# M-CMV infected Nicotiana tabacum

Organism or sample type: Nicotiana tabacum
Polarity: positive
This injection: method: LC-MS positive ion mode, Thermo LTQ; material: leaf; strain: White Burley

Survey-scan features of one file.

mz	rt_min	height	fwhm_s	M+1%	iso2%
390.2	4.64	8.8e4	2	-	-
389.2	4.64	5.8e4	2	-	-
697.6	4.66	7.6e4	2	30	8
692.3	4.66	6.3e4	2	32	15
502.3	4.67	1.5e5	2	27	9
507.5	4.67	1.0e5	2	37	-
314.3	4.67	1.6e5	2	-	-
331.1	4.67	1.6e5	2	-	-
268.3	4.67	1.0e5	2	-	-
332.1	4.67	7.9e4	2	36	13
315.3	4.67	7.9e4	2	35	12
336.4	4.67	7.1e4	2	-	-
426.4	4.67	5.6e4	2	25	-
96.1	4.70	4.1e5	5	-	-
507.5	4.75	2.7e5	2	34	6
502.2	4.75	2.3e5	2	31	9
287.2	4.75	6.8e4	3	-	-
501.5	4.75	5.7e4	3	-	-
805.4	4.76	5.7e5	2	46	13
827.5	4.76	1.5e5	2	46	20
274.4	4.77	5.0e5	2	24	-
804.8	4.77	8.0e4	2	-	-
318.4	4.78	9.9e4	2	23	-
346.1	4.82	3.1e6	2	21	3
351.4	4.82	9.1e5	2	23	3
680.1	4.82	1.5e5	1	-	-
311.2	4.82	1.3e5	2	24	-
293.2	4.82	1.3e5	2	20	-
213.1	4.82	1.2e5	2	-	-
230.3	4.82	1.2e5	2	22	-
701.3	4.82	9.3e4	1	35	10
227.2	4.82	7.9e4	2	-	-
158.2	4.83	1.5e5	2	-	-
186.3	4.85	4.1e5	2	17	3
244.2	4.85	3.1e5	2	25	5
288.4	4.85	1.8e5	2	20	20
266.2	4.85	9.9e4	2	-	-
228.2	4.89	4.5e5	2	16	-
282.3	4.89	2.6e5	2	17	4
250.3	4.89	6.7e4	2	19	11
288.4	4.91	4.8e5	2	17	-
96.1	4.91	2.7e5	2	-	-
287.1	4.92	2.3e5	3	-	-
345.4	4.92	1.6e5	2	-	-
95.5	4.92	9.7e4	11	-	-
322.2	4.93	6.1e4	2	30	-
244.3	4.93	5.8e4	2	-	-
393.4	4.94	6.0e5	3	21	5
197.1	4.94	1.1e5	3	-	-
304.2	4.94	9.7e4	16	-	-
195.2	4.94	8.3e4	3	-	-
303.3	4.95	1.9e5	3	-	-
291.3	4.95	1.6e5	2	27	-
348.2	4.95	8.1e5	2	20	4
404.1	4.95	3.9e5	2	19	4
353.4	4.95	3.6e5	2	35	-
347.6	4.95	1.1e5	4	-	-
213.2	4.95	6.2e4	2	24	-
409.3	4.95	6.2e4	2	33	18
225.3	4.96	2.9e5	2	16	16
388.1	4.96	2.2e5	3	22	-
371.3	4.96	8.3e4	2	-	-
599.6	4.96	7.2e4	3	41	22
762.6	4.96	5.7e4	3	37	-
302.4	4.97	7.6e4	2	-	-
507.4	4.99	7.6e4	2	45	-
502.1	4.99	7.3e4	2	28	-
996.3	5.00	1.1e5	4	50	-
183.1	5.00	6.8e4	2	-	-
316.5	5.01	3.8e5	2	24	-
345.4	5.01	9.7e4	4	39	-
995.7	5.01	6.1e4	1	83	-
318.4	5.03	1.2e5	2	27	-
287.2	5.03	1.0e5	5	-	-
356.1	5.04	6.9e5	3	23	4
361.4	5.04	5.4e5	3	21	5
197.1	5.04	7.4e4	4	-	-
311.2	5.05	2.1e5	2	24	-
284.5	5.05	1.1e5	3	20	-
330.4	5.05	1.1e5	2	27	-
478.3	5.05	9.6e4	2	38	-
483.4	5.05	8.7e4	2	33	15
328.2	5.07	2.4e5	2	21	-
333.4	5.07	9.3e4	3	-	-
840.6	5.07	5.9e4	2	53	20
275.2	5.08	2.2e5	2	21	13
631.5	5.08	1.1e5	2	33	-
626.2	5.08	9.6e4	2	29	-
659.5	5.09	7.1e4	2	32	-
278.5	5.10	6.2e4	2	-	-
96.0	5.11	2.9e5	10	-	-
337.3	5.12	2.4e5	2	-	-
332.2	5.13	2.5e5	2	30	-
652.3	5.13	1.4e5	3	38	29
432.1	5.13	1.7e6	2	26	4
437.5	5.13	3.5e5	2	28	-
248.1	5.13	8.5e4	2	-	-
303.3	5.15	3.1e5	2	-	-
343.4	5.15	2.3e5	2	21	-
652.1	5.15	2.1e5	4	25	-
657.5	5.15	1.8e5	2	33	-
338.2	5.15	1.2e5	3	36	-
330.3	5.15	6.6e4	2	-	-
612.3	5.16	7.6e4	2	31	-
617.5	5.16	6.9e4	2	30	17
257.2	5.16	6.3e4	2	22	-
713.2	5.16	6.1e4	2	31	-
645.5	5.17	9.3e5	2	29	7
640.2	5.17	8.6e5	2	32	8
701.5	5.17	8.9e4	2	36	-
328.2	5.18	8.5e4	3	-	-
345.4	5.19	1.8e5	2	-	-
287.2	5.19	1.7e5	2	-	-
305.3	5.19	1.4e5	2	-	-
591.5	5.20	2.5e5	2	45	10
375.4	5.20	6.9e4	5	-	-
687.5	5.21	2.4e5	2	37	12
370.2	5.21	1.9e5	2	26	8
244.1	5.21	1.1e5	2	23	-
682.3	5.21	1.1e5	2	29	11
407.5	5.21	9.5e4	4	33	25
195.1	5.22	6.0e4	4	-	-
654.2	5.23	2.5e6	2	29	8
659.5	5.23	1.7e6	2	33	7
727.1	5.23	1.0e5	2	30	-
457.2	5.23	9.6e4	2	27	-
374.2	5.23	5.9e4	2	-	-
324.4	5.24	6.2e6	2	23	3
346.4	5.24	1.1e6	2	21	4
647.3	5.24	5.0e5	2	-	-
669.5	5.24	2.7e5	2	-	-
646.3	5.24	2.2e5	2	-	-
322.5	5.24	1.8e5	2	-	-
668.5	5.24	1.3e5	2	-	-
378.0	5.24	1.2e5	2	-	-
296.3	5.26	1.4e5	2	21	-
235.3	5.26	1.2e5	2	19	-
729.5	5.26	9.3e4	2	50	-
339.5	5.26	7.4e4	3	-	-
340.2	5.27	9.5e5	2	22	3
701.5	5.27	5.8e5	2	29	8
345.4	5.27	3.6e5	2	-	-
696.3	5.27	2.2e5	1	30	14
384.1	5.27	1.7e5	3	29	6
671.6	5.27	1.5e5	2	36	17
289.3	5.27	1.0e5	2	22	-
667.2	5.27	1.0e5	3	-	-
306.2	5.27	8.8e4	2	-	-
666.2	5.27	8.5e4	3	-	-
271.3	5.27	8.1e4	2	-	-
249.3	5.28	1.1e5	2	22	-
360.1	5.30	3.1e5	2	25	-
365.3	5.30	1.8e5	2	26	-
255.4	5.31	1.3e6	2	17	1
277.4	5.31	1.3e5	2	-	-
743.5	5.31	9.0e4	2	32	16
220.2	5.32	6.1e4	2	-	-
279.1	5.32	3.4e6	2	17	2
579.0	5.32	7.9e5	2	29	6
301.3	5.32	7.6e5	2	18	-
509.4	5.32	3.4e5	2	24	4
504.2	5.32	2.4e5	2	28	-
573.7	5.32	1.1e5	2	21	6
295.7	5.32	9.8e4	4	-	-
572.8	5.32	7.4e4	2	-	-
289.3	5.34	1.8e5	2	-	-
271.3	5.34	1.8e5	2	23	-
329.4	5.34	1.0e5	2	-	-
205.1	5.35	1.1e5	4	-	-
399.4	5.36	7.2e4	1	20	-
699.6	5.39	8.8e5	1	38	-
694.3	5.39	3.5e5	1	37	12
965.9	5.39	1.4e5	5	56	22
719.8	5.39	7.7e4	3	37	-
767.2	5.39	7.0e4	2	-	-
295.3	5.40	8.3e4	2	20	-
636.3	5.41	4.6e5	2	17	-
559.6	5.41	3.4e5	2	35	-
634.7	5.41	2.5e5	2	-	-
303.3	5.41	2.1e5	3	-	-
577.6	5.41	1.5e5	2	-	-
632.5	5.41	7.0e4	5	-	-
633.6	5.41	6.6e4	2	-	-
289.3	5.42	3.1e6	2	28	4
329.4	5.42	1.5e6	2	23	4
271.3	5.42	1.2e6	2	20	7
306.2	5.42	3.6e5	2	31	-
931.8	5.42	8.7e4	2	-	-
397.2	5.42	7.5e4	2	-	-
324.1	5.42	1.2e6	1	24	3
323.5	5.42	2.2e5	3	-	-
304.1	5.43	6.6e5	2	20	-
309.3	5.43	9.8e4	2	-	-
537.6	5.45	3.4e5	1	36	9
532.3	5.45	2.1e5	1	39	-
937.8	5.45	1.6e6	4	52	17
932.4	5.46	4.3e5	5	52	16
701.6	5.47	1.6e5	2	39	-
696.2	5.47	8.2e4	1	27	-
765.8	5.47	6.3e4	3	48	-
